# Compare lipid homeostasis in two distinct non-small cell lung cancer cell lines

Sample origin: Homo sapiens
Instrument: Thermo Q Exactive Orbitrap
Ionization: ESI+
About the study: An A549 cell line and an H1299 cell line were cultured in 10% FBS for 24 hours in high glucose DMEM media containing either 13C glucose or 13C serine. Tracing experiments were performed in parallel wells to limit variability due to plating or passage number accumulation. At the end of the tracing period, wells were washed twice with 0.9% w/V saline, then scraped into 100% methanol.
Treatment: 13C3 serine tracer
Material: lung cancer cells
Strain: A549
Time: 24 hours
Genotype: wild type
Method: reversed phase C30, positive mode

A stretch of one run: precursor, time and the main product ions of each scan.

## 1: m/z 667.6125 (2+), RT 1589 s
57.0702;3% 81.0695;2% 83.0856;4% 91.9912;5% 95.0855;4% 100.1118;38% 101.1152;9% 105.0698;74% 117.0697;11% 117.1384;8% 119.0852;3% 122.0964;7% 131.0854;17% 145.1010;4% 159.1161;4% 187.1478;4% 189.6222;3% 215.2498;3% 355.2979;8% 364.3575;3% 365.3600;9% 366.3670;7% 367.3737;8% 368.3771;5% 381.3846;13% 382.3864;26% 383.3925;26% 384.3262;49% 384.4009;28% 385.4078;19% 386.3412;100% 401.3514;8% 403.3681;7% 631.6208;3% 633.8755;3% 649.6508;49%

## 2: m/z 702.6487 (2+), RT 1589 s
81.0698;3% 95.0854;3% 97.1012;2% 105.0697;31% 106.0731;6% 117.0697;19% 118.0730;4% 120.0810;2% 122.0962;5% 131.0854;23% 132.0888;5% 143.0849;3% 145.1008;8% 146.1043;3% 157.1015;2% 159.1167;3% 173.1319;3% 187.1481;4% 201.1635;4% 215.1787;2% 355.2989;12% 356.3021;14% 358.3100;13% 367.2998;4% 368.3030;4% 375.3370;3% 384.3254;81% 385.3286;100% 401.3521;40% 402.3553;51% 666.6000;14%

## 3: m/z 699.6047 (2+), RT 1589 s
81.2139;4% 91.0541;4% 91.9920;5% 95.0853;5% 105.0697;58% 117.0696;15% 122.0961;14% 131.0853;16% 145.1011;9% 159.1164;4% 182.8372;5% 183.1152;4% 187.1480;7% 189.9024;4% 215.2505;5% 240.0046;4% 240.4420;4% 272.4899;4% 286.2166;4% 355.2983;15% 355.7928;5% 367.2956;7% 382.1124;5% 382.3083;39% 384.3253;100% 386.3409;5% 396.3741;4% 399.3369;26% 400.3133;9% 400.3643;23% 400.4054;7% 401.3522;39% 417.3485;19% 435.3210;4% 663.5786;13% 681.5894;5%

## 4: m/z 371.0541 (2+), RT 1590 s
55.0543;2% 57.0700;5% 71.0855;7% 101.0594;11% 111.0438;13% 116.9678;47% 118.9833;3% 129.0545;21% 134.9784;3% 147.0649;11% 184.8559;3% 192.8966;3% 195.0359;100% 268.9494;10% 310.9958;5% 329.0074;3%

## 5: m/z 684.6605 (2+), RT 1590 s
72.0443;8% 83.0856;6% 95.0858;6% 100.1120;30% 101.1155;14% 105.0696;73% 106.0731;12% 117.0699;32% 117.1385;6% 118.0497;10% 118.0731;7% 122.0960;5% 131.0854;38% 132.0887;8% 145.1009;15% 159.1173;7% 173.1327;8% 215.1050;5% 215.1790;7% 355.2989;13% 356.3019;20% 365.3598;9% 366.3622;13% 367.3004;7% 368.3015;6% 381.3821;11% 382.3860;43% 383.3884;40% 384.3252;81% 384.3925;15% 385.3288;100% 386.3393;27% 387.3454;7% 401.3512;16% 402.3547;30% 648.6398;45%

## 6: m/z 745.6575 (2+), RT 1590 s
59.0494;4% 59.0606;3% 60.0809;13% 72.0847;2% 75.3802;2% 93.3403;3% 105.0698;41% 106.0734;5% 109.1012;3% 117.0698;11% 117.8322;3% 122.0962;5% 131.0851;15% 145.1010;8% 171.5413;3% 187.1481;4% 201.1635;5% 231.0934;3% 303.3386;3% 355.2970;10% 356.3021;6% 367.3000;5% 384.3252;100% 385.3297;39% 386.3415;36% 387.3442;49% 401.3531;60% 402.3550;20% 403.3676;10% 404.3720;13% 505.2285;4% 529.2579;3% 665.5944;18% 668.6139;6% 696.9948;4% 758.1787;3%

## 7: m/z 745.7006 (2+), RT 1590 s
59.0493;3% 59.0604;3% 60.0808;10% 81.0696;3% 81.3881;3% 95.0852;5% 97.3534;3% 102.5812;3% 105.0697;40% 106.0730;5% 117.0699;13% 120.0805;6% 122.0963;6% 131.0853;16% 145.1011;5% 159.1164;3% 174.3831;3% 174.7124;3% 187.1472;3% 286.2209;3% 355.2988;12% 356.3008;5% 367.2954;4% 384.3253;100% 385.3285;34% 386.3406;35% 387.3440;52% 400.3420;3% 401.3528;71% 402.3558;15% 403.3675;10% 404.3739;14% 519.3284;3% 665.5990;17% 668.6140;6% 697.5553;3%

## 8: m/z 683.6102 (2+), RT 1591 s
69.0698;3% 81.0700;2% 83.0855;4% 95.0852;3% 100.1120;52% 101.1154;16% 105.0698;33% 109.1012;3% 117.0696;14% 117.1385;9% 118.1424;2% 122.0964;4% 131.0855;21% 143.0855;5% 145.1007;8% 157.1010;2% 159.1172;3% 173.1320;3% 187.1474;4% 201.1641;4% 300.2286;3% 355.2985;16% 364.3570;11% 365.3589;19% 366.3626;13% 367.2998;5% 381.3831;34% 382.3129;3% 382.3866;78% 383.3897;49% 384.3255;100% 386.3393;5% 401.3517;30% 645.6220;2% 647.6352;79% 665.5945;3%

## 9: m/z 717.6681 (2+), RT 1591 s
57.0700;4% 81.0699;5% 95.0859;5% 105.0698;100% 106.0731;5% 117.0699;24% 120.0807;4% 122.0962;22% 131.0853;23% 145.1004;9% 159.1172;5% 171.1169;5% 173.1322;3% 183.1165;4% 315.2167;3% 355.2971;13% 358.3086;7% 359.3130;9% 367.3000;5% 372.3246;25% 382.3091;21% 384.3255;96% 385.3288;26% 386.3410;28% 387.3439;34% 399.3372;19% 400.3198;13% 401.3522;44% 402.3541;12% 403.3679;5% 404.3714;8% 417.3464;29% 483.3523;3% 663.5788;7% 668.6130;8% 681.5905;8%

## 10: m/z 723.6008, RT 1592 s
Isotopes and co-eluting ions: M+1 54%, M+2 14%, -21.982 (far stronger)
59.0494;2% 59.0605;4% 67.9217;1% 174.2174;1% 185.9389;1% 241.0096;1% 243.2815;1% 530.0547;2% 723.6005;100%

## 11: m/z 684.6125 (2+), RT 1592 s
69.0699;4% 83.0854;4% 100.1119;32% 101.1156;11% 105.0697;55% 106.0731;11% 117.0697;23% 117.1387;6% 118.0497;12% 118.0733;5% 122.0964;6% 131.0854;26% 132.0886;4% 143.0851;4% 145.1008;9% 169.8881;3% 187.1470;5% 215.2255;3% 355.1339;3% 355.2980;7% 356.3036;12% 365.3596;9% 366.3643;8% 381.3830;14% 382.3862;30% 383.3896;37% 384.3262;72% 384.3899;11% 385.3285;100% 386.3405;15% 387.3450;6% 401.3535;24% 402.3550;29% 408.0527;4% 646.6301;5% 648.6396;43%

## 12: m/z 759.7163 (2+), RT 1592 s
56.3981;3% 59.0605;100% 60.8131;3% 74.0964;41% 75.0992;4% 88.6181;3% 90.4515;3% 97.0761;4% 105.0698;11% 106.8303;3% 120.8422;3% 121.0535;3% 131.0847;3% 171.2764;3% 384.3265;15% 385.3295;12% 401.3503;9% 402.3546;8% 414.3733;11% 415.3742;15% 424.5057;3% 431.4002;3% 432.3272;3% 614.4174;3% 696.6462;4%

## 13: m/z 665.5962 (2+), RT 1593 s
83.0855;6% 100.1120;100% 105.0699;2% 117.1385;22% 364.3566;26% 366.3727;22% 381.3834;96% 383.3988;92% 384.3254;4% 647.6443;67%

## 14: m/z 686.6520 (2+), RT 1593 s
81.0698;2% 83.0854;2% 95.0854;3% 105.0698;88% 106.0731;18% 109.1013;3% 117.0697;13% 118.0732;3% 122.0963;11% 123.1000;3% 131.0854;15% 132.0889;4% 143.0855;3% 145.1011;5% 159.1170;2% 173.1319;2% 187.1478;3% 201.1632;2% 215.1786;3% 355.2985;4% 356.3009;7% 368.3042;3% 384.3253;41% 385.3287;53% 386.3410;92% 387.3444;100% 401.3525;13% 402.3560;15% 403.3670;12% 404.3709;16% 668.6118;4%

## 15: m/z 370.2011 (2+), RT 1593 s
52.5019;1% 56.3992;1% 63.5938;1% 63.9849;1% 64.2477;1% 69.3663;1% 70.0648;3% 72.0970;1% 77.5885;1% 77.6784;1% 84.0807;9% 86.0598;4% 100.9705;1% 101.0596;1% 105.5093;1% 107.0492;3% 109.1004;1% 110.0603;1% 114.0914;1% 126.0911;1% 130.3707;1% 133.0648;2% 171.3878;1% 192.1024;1% 198.1853;3% 199.1889;4% 222.1129;2% 325.3292;1% 328.1542;8% 352.1906;3% 370.2007;100% 394.3265;1%

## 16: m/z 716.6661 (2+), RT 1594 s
51.4007;2% 59.0493;3% 60.0811;2% 90.3685;2% 98.0643;3% 105.0698;57% 106.0732;3% 109.1013;2% 117.0697;8% 122.0962;10% 128.1164;2% 131.0853;12% 145.1012;4% 159.2329;2% 171.1177;2% 173.1327;4% 185.7178;2% 187.1469;2% 201.1645;3% 272.9253;2% 290.1404;2% 355.2987;7% 357.8821;3% 358.3085;22% 361.7157;2% 372.3242;8% 375.3365;4% 384.3254;70% 386.3409;100% 387.3429;7% 388.3463;7% 401.3519;33% 403.3668;21% 667.6107;8% 696.7294;3% 728.7358;3%

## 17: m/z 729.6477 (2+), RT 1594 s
81.0702;3% 83.0853;3% 95.0852;3% 105.0698;50% 109.1008;3% 117.0698;22% 117.9137;3% 122.0959;10% 129.5741;3% 131.0852;28% 143.0853;4% 145.1008;13% 157.1006;4% 171.1166;4% 185.1330;4% 187.1483;5% 201.1629;5% 215.1786;3% 226.2118;3% 247.7449;3% 257.7596;4% 355.2990;12% 367.3002;6% 383.3301;9% 384.3254;100% 385.3274;23% 386.3412;32% 387.3408;4% 401.3528;40% 402.3555;11% 403.3667;8% 404.3678;3% 412.3569;76% 429.3844;26% 693.6206;7% 695.9327;3%

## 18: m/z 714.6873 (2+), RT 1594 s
58.0653;2% 77.6002;2% 105.0697;64% 106.0730;6% 117.0695;5% 120.0812;2% 122.0961;10% 131.0856;9% 145.1008;2% 335.3703;2% 358.3109;4% 384.3250;17% 385.3291;14% 386.3409;100% 387.3462;4% 401.3528;4% 402.3534;5% 403.3676;14% 414.3719;19% 415.3757;27% 431.3969;3% 441.3817;2%

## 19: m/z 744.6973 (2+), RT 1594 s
58.0653;2% 59.0491;2% 59.0605;9% 60.0809;16% 95.0853;3% 105.0698;50% 117.0699;7% 122.0962;11% 131.0854;11% 145.1008;7% 226.1744;2% 265.3958;2% 355.2979;10% 367.3004;5% 382.3105;4% 384.3256;65% 386.3410;100% 399.3348;5% 400.3600;3% 401.3513;32% 403.3673;26% 417.3441;4% 586.2246;2% 667.6112;7%

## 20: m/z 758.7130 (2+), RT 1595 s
54.5099;3% 54.8261;3% 57.2145;3% 58.0652;12% 70.2143;3% 73.7288;3% 74.0963;100% 77.6125;4% 102.7524;3% 105.0698;33% 117.0697;10% 119.8057;3% 122.0963;5% 131.0854;10% 145.1010;5% 280.7321;4% 351.5798;4% 355.2992;6% 384.3250;65% 386.3423;18% 401.3535;34% 414.3726;64% 429.3860;4% 431.3993;16% 578.3777;5% 665.6067;5%

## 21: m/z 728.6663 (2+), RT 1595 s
54.9441;3% 56.5073;3% 58.7676;3% 77.5970;4% 85.4763;3% 87.1360;4% 89.7977;4% 93.0655;4% 95.0853;5% 101.0598;4% 105.0697;38% 114.4417;3% 117.0696;8% 121.7406;3% 131.0855;13% 131.2522;4% 145.1009;7% 173.1310;5% 249.3645;3% 355.2989;11% 367.2979;7% 381.3841;6% 382.3881;6% 383.3878;6% 384.3255;100% 386.3409;28% 401.3517;39% 403.3706;5% 525.7271;4% 647.6357;7% 665.5910;9% 726.9484;4%

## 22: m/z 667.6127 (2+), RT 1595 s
57.0699;3% 59.0492;4% 81.0700;3% 83.0855;8% 91.9907;5% 95.0854;5% 100.1119;53% 101.1153;14% 105.0698;92% 109.1011;4% 117.0697;15% 117.1389;11% 118.4179;3% 122.0963;9% 131.0851;20% 145.1008;10% 173.1332;4% 187.1477;4% 227.6300;3% 355.2986;8% 365.3588;8% 366.3672;8% 367.3738;9% 368.3781;5% 381.3847;16% 382.3865;40% 383.3928;38% 384.3261;46% 384.4014;34% 385.4044;24% 386.3409;100% 401.3527;5% 403.3639;6% 411.1815;3% 441.4460;3% 649.6512;45%

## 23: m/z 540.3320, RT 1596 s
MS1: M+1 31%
59.0494;75% 101.0597;100% 123.8875;82% 125.1015;87% 215.1199;85% 345.9091;93% 516.2029;97%

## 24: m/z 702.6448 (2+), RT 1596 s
81.0699;3% 83.0854;2% 95.0853;5% 105.0697;40% 106.0730;9% 117.0697;23% 118.0731;5% 119.0852;2% 120.0806;3% 122.0963;5% 131.0854;26% 132.0890;6% 143.0856;4% 145.1010;8% 146.1046;3% 155.0851;2% 157.1008;4% 159.1169;2% 171.1169;2% 173.1323;4% 187.1479;4% 201.1637;3% 215.1792;4% 337.2853;2% 355.2991;16% 356.3028;17% 358.3093;14% 367.2999;5% 368.3035;6% 375.3365;3% 384.3253;86% 385.3289;100% 401.3525;39% 402.3551;50% 666.5991;12%

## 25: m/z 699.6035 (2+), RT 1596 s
63.0553;4% 69.0700;4% 81.0701;5% 83.0856;5% 85.6962;4% 85.9275;4% 94.0685;4% 95.0856;7% 95.7256;4% 105.0699;83% 117.0698;14% 120.0801;4% 122.0963;17% 131.0854;32% 143.0855;6% 145.1011;10% 147.3064;5% 157.1015;5% 171.1161;8% 187.1482;6% 208.5862;5% 239.0349;7% 298.1518;6% 352.0401;5% 353.2805;7% 354.9706;5% 355.2990;20% 365.2821;7% 382.3096;37% 384.3257;100% 386.3423;6% 399.3363;38% 400.3612;28% 401.3521;43% 417.3466;14% 663.5770;13%

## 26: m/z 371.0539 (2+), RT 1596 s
57.0700;5% 71.0854;7% 84.0806;2% 91.0572;2% 101.0597;12% 111.0440;15% 116.9679;47% 118.9834;3% 129.0545;25% 147.0648;13% 152.9885;4% 159.0148;3% 184.8558;4% 195.0360;100% 268.9498;8% 310.9958;8% 329.0060;4% 329.1570;4%

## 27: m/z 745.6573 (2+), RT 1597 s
56.1802;3% 59.0493;2% 59.0604;6% 60.0809;12% 91.9976;6% 97.0760;3% 98.6295;3% 103.2012;3% 105.0697;45% 106.0732;8% 109.1012;3% 111.1441;2% 117.0696;11% 121.3569;2% 122.0961;6% 125.4557;2% 131.0853;14% 145.1014;4% 190.1227;3% 272.5487;3% 274.0949;3% 278.8566;3% 355.2981;11% 356.3029;6% 367.2955;5% 383.3145;4% 384.3257;100% 385.3280;32% 386.3410;34% 387.3444;48% 401.3521;56% 402.3539;13% 403.3679;9% 404.3697;11% 665.5980;15% 668.6161;5%

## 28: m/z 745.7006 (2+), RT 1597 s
58.0651;3% 59.0493;4% 59.0604;6% 60.0810;10% 62.0254;3% 64.2691;3% 81.0695;3% 91.9977;6% 102.9021;3% 105.0698;46% 106.0731;4% 117.0698;12% 120.0801;3% 122.0961;8% 131.0856;20% 143.9632;3% 145.1007;6% 151.1876;3% 163.5850;3% 173.1324;3% 201.1638;4% 331.8638;3% 355.2987;11% 356.4136;3% 364.2727;3% 383.3121;3% 384.3257;100% 385.3289;36% 386.3407;49% 387.3447;51% 401.3528;70% 402.3564;15% 403.3654;9% 404.3691;10% 665.5992;22% 668.6155;11%

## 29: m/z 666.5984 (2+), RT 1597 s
55.0544;3% 83.0854;6% 85.1007;2% 100.1119;100% 101.1091;2% 101.1151;15% 117.1384;21% 118.1415;3% 364.3564;12% 365.3604;17% 366.3720;14% 367.3755;19% 381.3831;56% 382.3864;70% 383.3990;55% 384.3233;3% 384.4019;67% 385.3285;4% 648.6467;79%

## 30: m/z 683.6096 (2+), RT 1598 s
83.0854;6% 91.0540;2% 91.9915;3% 95.0854;3% 100.1120;50% 101.1151;14% 105.0698;35% 109.1005;3% 117.0697;14% 117.1384;12% 118.1418;2% 122.0957;4% 123.1170;2% 131.0852;17% 143.0851;3% 145.1012;10% 157.1010;2% 159.1162;3% 173.1325;3% 187.1482;3% 201.1632;4% 215.1795;3% 355.2989;10% 364.3562;7% 365.3598;18% 366.3630;12% 367.2978;6% 381.3838;40% 382.3866;77% 383.3898;53% 384.3255;100% 386.3407;5% 401.3517;34% 483.1957;2% 647.6342;85% 665.5927;3%

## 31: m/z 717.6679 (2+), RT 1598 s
67.0545;4% 95.0852;5% 105.0698;100% 106.0734;7% 117.0697;19% 120.0808;6% 122.0964;22% 131.0856;23% 143.0856;5% 145.1010;8% 157.1011;4% 171.1161;4% 173.1323;5% 187.1481;5% 211.1476;5% 355.3005;16% 356.3036;5% 358.3118;5% 359.3115;6% 365.2866;4% 367.2986;7% 372.3256;28% 382.3106;20% 384.3254;95% 385.3288;22% 386.3413;29% 387.3445;36% 399.3358;20% 400.3211;20% 401.3525;38% 402.3575;13% 403.3684;4% 404.3706;8% 417.3473;27% 663.5767;8% 681.5906;7%

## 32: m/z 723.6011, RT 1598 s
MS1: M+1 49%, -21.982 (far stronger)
58.0312;1% 59.0493;3% 59.0606;2% 128.0888;1% 144.1875;1% 235.8015;1% 259.8965;1% 291.1955;2% 292.3193;1% 331.8824;2% 723.5997;100%

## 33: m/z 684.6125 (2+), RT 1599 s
67.0542;5% 83.0854;7% 91.0542;5% 95.0853;7% 100.1120;27% 101.1154;16% 105.0697;68% 106.0732;10% 109.1012;5% 117.0698;31% 117.1386;6% 118.0497;11% 118.0731;8% 122.0961;8% 131.0855;31% 132.0890;5% 145.1010;11% 355.2984;13% 356.3009;13% 365.3589;9% 366.3653;9% 367.3011;5% 368.3011;7% 381.3826;11% 382.3848;33% 383.3898;42% 384.2756;6% 384.3250;77% 384.3920;19% 385.3287;100% 386.3424;22% 387.3434;7% 401.3529;23% 402.3539;38% 646.6264;6% 648.6379;42%

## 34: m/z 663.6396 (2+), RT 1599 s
51.3536;3% 55.0545;4% 66.7931;3% 69.6578;3% 77.4470;3% 91.9982;5% 100.1120;53% 105.3299;4% 114.9236;4% 117.1383;13% 144.6438;4% 174.3853;5% 174.8873;4% 205.6912;4% 350.4131;4% 364.3582;21% 381.3831;100% 383.1399;15% 383.3957;6% 439.2033;37% 495.2650;72% 503.8791;5% 551.3282;26% 607.3852;8% 645.6276;39%

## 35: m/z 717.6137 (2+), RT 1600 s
60.0810;4% 81.0697;5% 91.0540;3% 91.9970;5% 95.0855;5% 105.0698;100% 106.0734;5% 117.0699;16% 120.0806;5% 122.0962;19% 131.0852;27% 143.0854;3% 145.1012;8% 157.1013;7% 159.1170;7% 171.1171;5% 187.1481;3% 355.2988;14% 358.3107;6% 359.3139;7% 365.2831;4% 367.2991;4% 372.3258;27% 382.3108;23% 384.3254;80% 385.3295;25% 386.3416;23% 387.3447;29% 399.3364;23% 400.3217;17% 401.3526;40% 402.3543;9% 404.3721;5% 417.3471;29% 663.5796;9% 681.5851;6%

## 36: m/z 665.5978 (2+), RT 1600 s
55.0544;3% 83.0855;5% 91.9920;2% 95.0854;2% 100.1120;100% 117.1384;24% 364.3571;25% 366.3723;25% 381.3834;100% 383.3990;98% 384.3251;5% 647.6443;73%

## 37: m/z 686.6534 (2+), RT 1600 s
81.0696;3% 83.0855;2% 95.0854;3% 105.0698;89% 106.0731;15% 117.0696;11% 118.0731;2% 120.0807;2% 122.0962;11% 123.0997;3% 131.0852;16% 132.0890;3% 145.1009;5% 157.1011;2% 187.1479;3% 355.2986;8% 356.3030;7% 368.3016;3% 384.3252;32% 385.3287;54% 386.3410;80% 387.3444;100% 401.3521;10% 402.3555;20% 403.3660;11% 404.3710;14% 668.6163;4%

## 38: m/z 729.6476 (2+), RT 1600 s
81.0697;3% 91.9912;4% 95.0855;3% 105.0697;66% 109.1009;4% 117.0698;27% 122.0964;10% 123.9409;3% 131.0855;32% 143.0861;3% 145.1011;12% 157.1008;4% 159.1168;5% 159.7923;3% 173.1330;7% 174.5067;3% 187.1474;3% 201.1643;6% 266.5208;3% 270.0114;3% 343.8097;3% 355.2993;16% 367.2995;5% 383.3308;11% 384.3253;100% 385.3282;18% 386.3412;41% 387.3430;8% 395.3292;3% 401.3517;45% 402.3542;12% 403.3695;8% 412.3567;69% 429.3830;31% 601.9031;3% 693.6261;10%

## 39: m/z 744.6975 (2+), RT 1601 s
59.0491;2% 59.0606;13% 60.0809;17% 95.0853;2% 105.0698;51% 117.0699;11% 122.0960;9% 131.0854;10% 145.1013;6% 155.0852;2% 159.1166;2% 173.1328;2% 187.1470;2% 201.1636;2% 355.2985;9% 367.2965;3% 382.3078;5% 384.3259;73% 386.3409;100% 399.3372;7% 400.3577;4% 401.3517;37% 403.3672;24% 417.3447;4% 663.5802;2% 667.6190;9%

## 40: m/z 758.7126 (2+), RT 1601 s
58.0655;18% 58.2841;3% 59.5686;3% 74.0964;100% 80.7090;3% 83.0855;4% 89.2959;4% 91.9978;8% 105.0280;4% 105.0698;48% 115.5634;4% 116.1424;4% 117.0698;9% 122.0962;5% 123.7559;4% 131.0854;14% 143.7194;4% 159.1165;4% 205.3530;4% 214.7641;4% 355.3000;9% 384.3255;75% 386.3405;14% 401.3509;34% 414.3727;73% 429.3843;5% 431.3986;13% 550.0533;5% 695.6456;7%
